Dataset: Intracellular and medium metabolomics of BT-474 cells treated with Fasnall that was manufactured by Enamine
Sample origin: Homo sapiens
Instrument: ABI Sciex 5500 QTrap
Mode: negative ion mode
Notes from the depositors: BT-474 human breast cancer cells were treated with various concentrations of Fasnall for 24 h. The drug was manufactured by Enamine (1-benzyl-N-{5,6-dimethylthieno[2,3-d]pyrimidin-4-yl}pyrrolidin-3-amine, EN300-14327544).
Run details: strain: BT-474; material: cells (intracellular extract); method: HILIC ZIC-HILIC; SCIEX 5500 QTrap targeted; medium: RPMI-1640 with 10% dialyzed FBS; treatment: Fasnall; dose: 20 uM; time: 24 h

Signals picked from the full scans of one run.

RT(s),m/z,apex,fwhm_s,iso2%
397,115.004,1.2e6,7,-
397,408.011,5.4e3,5,-
399,88.040,5.0e6,8,-
400,88.040,4.1e6,9,-
400,87.009,8.3e3,11,-
401,115.004,8.8e5,5,-
401,71.014,1.2e5,4,-
401,78.960,1.1e4,6,-
401,78.960,3.5e3,7,-
404,115.004,3.8e5,4,-
405,78.960,4.7e3,6,-
405,408.011,2.6e3,4,-
409,408.011,1.8e3,6,-
410,71.014,3.6e4,8,-
410,78.960,4.7e3,7,-
411,78.960,1.7e3,4,-
412,73.033,2.5e4,14,-
412,99.009,3.9e3,13,-
418,408.011,1.3e3,6,-
423,408.011,1.1e3,6,-
424,78.960,1.5e3,6,-
425,102.056,2.5e4,7,-
427,115.004,1.3e4,11,-
427,408.011,1.6e3,5,-
428,71.014,3.7e4,9,-
428,120.012,2.0e4,13,-
429,78.960,5.4e3,5,-
431,74.007,6.7e4,9,-
432,120.012,2.1e5,10,-
432,78.960,1.7e3,9,-
434,408.011,1.5e3,7,-
438,115.004,1.7e5,4,-
438,78.960,2.7e3,5,-
444,408.011,1.6e3,5,-
448,115.004,3.1e6,11,-
448,71.014,1.2e6,11,-
449,71.014,2.6e5,12,-
449,78.960,1.1e3,8,-
449,426.020,1.2e2,9,-
453,408.011,1.0e3,5,-
461,78.960,1.3e3,8,-
469,78.960,2.0e3,8,-
475,408.011,1.9e3,5,-
478,408.011,3.4e3,8,-
479,426.020,2.2e3,9,-
483,408.011,1.2e3,6,-
496,99.009,1.6e3,5,-
498,78.960,3.6e3,4,-
502,71.014,5.2e4,29,-
502,78.960,2.0e3,12,-
521,78.960,1.5e3,9,-
530,408.011,4.1e2,11,-
532,111.009,5.3e5,37,-
532,78.960,2.4e3,8,-
544,408.011,6.1e2,8,-
549,173.009,4.5e4,74,-
552,78.960,2.4e3,9,-
553,78.960,1.2e3,11,-
588,78.960,1.1e3,6,-
591,78.960,1.1e3,6,-
770,131.083,4.7e6,20,-
770,156.078,3.3e5,18,-
